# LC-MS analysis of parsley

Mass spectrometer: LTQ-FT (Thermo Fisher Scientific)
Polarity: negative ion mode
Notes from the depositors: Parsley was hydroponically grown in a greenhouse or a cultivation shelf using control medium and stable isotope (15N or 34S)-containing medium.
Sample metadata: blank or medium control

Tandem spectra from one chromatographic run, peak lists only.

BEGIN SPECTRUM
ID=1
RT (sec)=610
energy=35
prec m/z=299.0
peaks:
254.9; 7,
253.1; 100
END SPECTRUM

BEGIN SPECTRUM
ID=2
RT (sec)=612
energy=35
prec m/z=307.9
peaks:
263.9; 100,
261.9; 5,
261.0; 3,
216.0; 10
END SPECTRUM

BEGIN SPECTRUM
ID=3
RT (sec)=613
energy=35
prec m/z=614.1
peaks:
604.7; 100,
597.0; 25,
591.0; 26,
585.9; 46,
571.8; 22,
569.7; 28,
567.9; 31,
552.0; 61,
470.1; 23,
445.9; 22
END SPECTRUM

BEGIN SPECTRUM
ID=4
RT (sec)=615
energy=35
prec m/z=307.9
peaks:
290.0; 5,
263.9; 100,
261.9; 6,
261.1; 17,
251.2; 4,
220.0; 5,
216.0; 37
END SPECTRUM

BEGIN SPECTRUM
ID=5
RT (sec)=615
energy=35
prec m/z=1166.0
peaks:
1005.9; 100
END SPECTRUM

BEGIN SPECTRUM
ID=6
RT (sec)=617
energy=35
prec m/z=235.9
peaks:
221.0; 5,
191.7; 42,
147.9; 4,
145.8; 100
END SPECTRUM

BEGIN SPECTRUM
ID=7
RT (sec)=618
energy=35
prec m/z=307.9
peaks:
263.9; 100,
260.9; 3,
216.0; 14
END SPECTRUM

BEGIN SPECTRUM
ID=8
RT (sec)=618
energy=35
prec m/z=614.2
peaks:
595.4; 90,
592.4; 58,
590.5; 100,
581.8; 25,
540.7; 19,
525.7; 20,
523.6; 8
END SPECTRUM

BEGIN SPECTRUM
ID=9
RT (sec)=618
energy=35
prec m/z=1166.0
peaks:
1129.9; 38,
1006.4; 17,
1005.7; 100,
906.3; 73,
783.9; 33
END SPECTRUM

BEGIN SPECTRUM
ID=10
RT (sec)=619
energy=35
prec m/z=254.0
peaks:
239.3; 25,
238.0; 8,
236.8; 5,
236.0; 50,
225.8; 4,
217.9; 80,
207.9; 100,
207.0; 35
END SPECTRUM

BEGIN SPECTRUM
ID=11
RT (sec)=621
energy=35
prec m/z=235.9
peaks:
221.0; 7,
191.8; 36,
148.0; 4,
145.9; 100
END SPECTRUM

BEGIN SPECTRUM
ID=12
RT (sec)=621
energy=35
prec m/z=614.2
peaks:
611.6; 100,
604.8; 35,
599.0; 9,
591.4; 24,
582.7; 34,
570.3; 20,
567.7; 21,
540.7; 21,
489.1; 36,
468.1; 13
END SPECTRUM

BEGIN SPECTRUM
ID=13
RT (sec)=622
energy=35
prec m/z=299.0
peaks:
255.0; 11,
253.1; 100
END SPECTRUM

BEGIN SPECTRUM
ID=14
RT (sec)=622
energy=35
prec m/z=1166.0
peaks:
1142.5; 19,
1005.9; 100,
721.3; 7,
381.0; 3
END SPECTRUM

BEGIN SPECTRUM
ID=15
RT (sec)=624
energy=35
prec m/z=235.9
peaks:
221.0; 3,
192.0; 17,
191.3; 7,
147.9; 3,
145.9; 100
END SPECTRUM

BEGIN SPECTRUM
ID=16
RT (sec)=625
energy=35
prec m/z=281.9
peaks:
263.9; 9,
236.0; 100
END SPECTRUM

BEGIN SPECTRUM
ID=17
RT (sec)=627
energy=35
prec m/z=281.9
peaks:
266.9; 4,
254.1; 4,
236.0; 100
END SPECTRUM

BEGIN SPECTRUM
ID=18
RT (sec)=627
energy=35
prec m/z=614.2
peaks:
609.6; 76,
591.4; 100,
568.0; 76,
550.3; 49,
545.9; 36,
522.1; 13,
520.5; 74
END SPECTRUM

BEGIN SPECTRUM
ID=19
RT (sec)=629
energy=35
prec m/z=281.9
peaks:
263.9; 4,
235.9; 100
END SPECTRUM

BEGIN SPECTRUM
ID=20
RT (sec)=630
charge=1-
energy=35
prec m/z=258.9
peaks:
258.9; 3,
241.1; 4,
212.9; 6,
190.9; 100
END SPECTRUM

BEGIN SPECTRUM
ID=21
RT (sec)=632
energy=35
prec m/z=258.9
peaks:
240.7; 3,
213.0; 6,
191.0; 100
END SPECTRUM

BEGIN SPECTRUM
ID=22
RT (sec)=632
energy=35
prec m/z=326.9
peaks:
309.8; 5,
308.8; 29,
307.3; 3,
283.4; 4,
282.6; 6,
281.0; 17,
259.0; 100,
226.1; 4,
190.9; 100,
185.0; 5,
183.3; 8,
113.1; 6
END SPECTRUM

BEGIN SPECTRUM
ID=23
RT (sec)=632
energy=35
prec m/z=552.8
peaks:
553.1; 89,
525.0; 100,
516.9; 8,
506.7; 28,
455.4; 27,
416.7; 53
END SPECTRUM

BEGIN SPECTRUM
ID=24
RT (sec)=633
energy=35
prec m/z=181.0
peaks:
136.9; 19,
113.0; 100
END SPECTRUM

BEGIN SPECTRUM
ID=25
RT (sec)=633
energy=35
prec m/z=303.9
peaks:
259.9; 4,
258.2; 6,
257.0; 6,
236.0; 100
END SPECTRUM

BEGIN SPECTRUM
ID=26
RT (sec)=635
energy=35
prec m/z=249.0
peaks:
203.0; 5,
180.9; 33,
112.9; 100
END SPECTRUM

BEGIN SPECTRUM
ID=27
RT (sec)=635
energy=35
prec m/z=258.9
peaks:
213.1; 5,
190.8; 100
END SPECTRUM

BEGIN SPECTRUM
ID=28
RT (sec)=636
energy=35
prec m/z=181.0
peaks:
136.9; 11,
112.9; 100
END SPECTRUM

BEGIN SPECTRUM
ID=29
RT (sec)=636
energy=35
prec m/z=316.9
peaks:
271.0; 5,
248.9; 100,
181.0; 43,
112.9; 6
END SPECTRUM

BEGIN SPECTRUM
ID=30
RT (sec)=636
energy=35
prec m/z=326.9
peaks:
309.3; 8,
283.1; 13,
258.9; 61,
190.9; 100,
146.9; 5
END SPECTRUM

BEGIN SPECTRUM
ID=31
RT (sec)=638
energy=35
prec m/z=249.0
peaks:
203.0; 5,
180.9; 33,
113.0; 100
END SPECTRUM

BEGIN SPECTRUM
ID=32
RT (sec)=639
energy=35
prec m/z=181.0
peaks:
136.9; 13,
112.8; 100
END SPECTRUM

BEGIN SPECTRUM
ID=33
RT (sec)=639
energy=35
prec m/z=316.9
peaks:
298.9; 4,
271.1; 6,
248.9; 100,
181.0; 38,
112.9; 8
END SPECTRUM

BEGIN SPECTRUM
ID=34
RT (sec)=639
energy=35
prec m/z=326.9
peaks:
308.9; 11,
283.0; 10,
280.9; 5,
258.9; 66,
243.0; 5,
190.9; 100,
183.1; 5,
146.7; 6,
112.8; 6,
103.0; 6
END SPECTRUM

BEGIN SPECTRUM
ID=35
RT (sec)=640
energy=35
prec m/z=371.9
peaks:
353.9; 5,
327.1; 8,
236.0; 100
END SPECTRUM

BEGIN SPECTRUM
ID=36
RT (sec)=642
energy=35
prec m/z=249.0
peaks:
203.0; 10,
180.8; 45,
112.9; 100
END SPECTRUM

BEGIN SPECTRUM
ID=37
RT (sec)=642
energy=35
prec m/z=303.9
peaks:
258.1; 10,
257.0; 6,
236.0; 100
END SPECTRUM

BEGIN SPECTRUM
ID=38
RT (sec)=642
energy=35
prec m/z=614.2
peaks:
587.3; 36,
570.1; 5,
567.9; 16,
556.6; 20,
546.8; 10,
545.9; 53,
545.2; 9,
543.1; 49,
529.9; 100
END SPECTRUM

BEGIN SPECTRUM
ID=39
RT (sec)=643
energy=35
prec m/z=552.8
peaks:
535.3; 43,
516.5; 50,
507.0; 61,
484.8; 21,
462.8; 100,
440.8; 24,
417.0; 68
END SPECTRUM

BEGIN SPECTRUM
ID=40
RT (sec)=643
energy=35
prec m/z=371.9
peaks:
353.9; 9,
327.7; 5,
326.3; 4,
309.8; 4,
304.1; 5,
277.8; 5,
276.1; 5,
235.9; 100,
145.7; 6
END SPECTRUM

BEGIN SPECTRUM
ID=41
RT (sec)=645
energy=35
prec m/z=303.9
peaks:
285.9; 7,
260.1; 7,
258.0; 18,
257.3; 8,
235.9; 100
END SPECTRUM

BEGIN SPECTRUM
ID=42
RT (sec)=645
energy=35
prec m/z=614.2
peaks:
599.9; 10,
595.8; 100,
570.3; 13,
552.7; 33,
551.0; 35,
547.0; 9,
542.4; 6,
467.6; 16,
455.9; 23
END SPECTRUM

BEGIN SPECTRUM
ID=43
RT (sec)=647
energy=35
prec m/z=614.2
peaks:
604.2; 96,
595.8; 77,
590.6; 87,
582.4; 82,
570.8; 51,
568.0; 100,
551.8; 36,
513.9; 94,
465.8; 56,
446.0; 51
END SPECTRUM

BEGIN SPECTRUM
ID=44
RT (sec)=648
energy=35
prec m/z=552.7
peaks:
521.9; 79,
512.5; 24,
508.2; 100,
506.8; 34,
506.1; 11,
490.6; 14,
484.7; 26,
469.5; 16,
468.8; 23
END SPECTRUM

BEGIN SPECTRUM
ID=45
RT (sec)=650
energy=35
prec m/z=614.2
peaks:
570.7; 8,
568.9; 26,
567.7; 66,
539.8; 19,
529.7; 100,
527.7; 18,
526.0; 40,
342.2; 11
END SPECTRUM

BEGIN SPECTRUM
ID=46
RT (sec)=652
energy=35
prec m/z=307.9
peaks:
290.0; 8,
263.8; 100,
262.0; 3,
261.3; 13,
245.7; 4,
215.9; 22
END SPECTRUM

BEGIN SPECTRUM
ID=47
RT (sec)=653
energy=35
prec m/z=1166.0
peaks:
1120.0; 27,
1006.5; 9,
1005.8; 100,
906.0; 59
END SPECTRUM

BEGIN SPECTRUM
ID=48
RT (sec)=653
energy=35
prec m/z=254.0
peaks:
236.0; 46,
235.1; 5,
217.9; 42,
210.3; 7,
209.2; 8,
208.0; 100,
207.1; 23,
194.9; 3,
191.0; 4,
180.0; 4,
83.3; 4
END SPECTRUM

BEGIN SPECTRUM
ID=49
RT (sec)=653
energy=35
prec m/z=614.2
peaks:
604.5; 100,
599.7; 13,
587.3; 22,
577.8; 18,
571.7; 18,
568.8; 36,
567.6; 46,
552.8; 17
END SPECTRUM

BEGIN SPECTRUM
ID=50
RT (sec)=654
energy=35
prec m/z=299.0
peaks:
281.0; 5,
255.1; 4,
253.0; 100
END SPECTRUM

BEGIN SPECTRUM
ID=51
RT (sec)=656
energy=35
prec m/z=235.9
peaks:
221.0; 4,
191.9; 23,
145.8; 100
END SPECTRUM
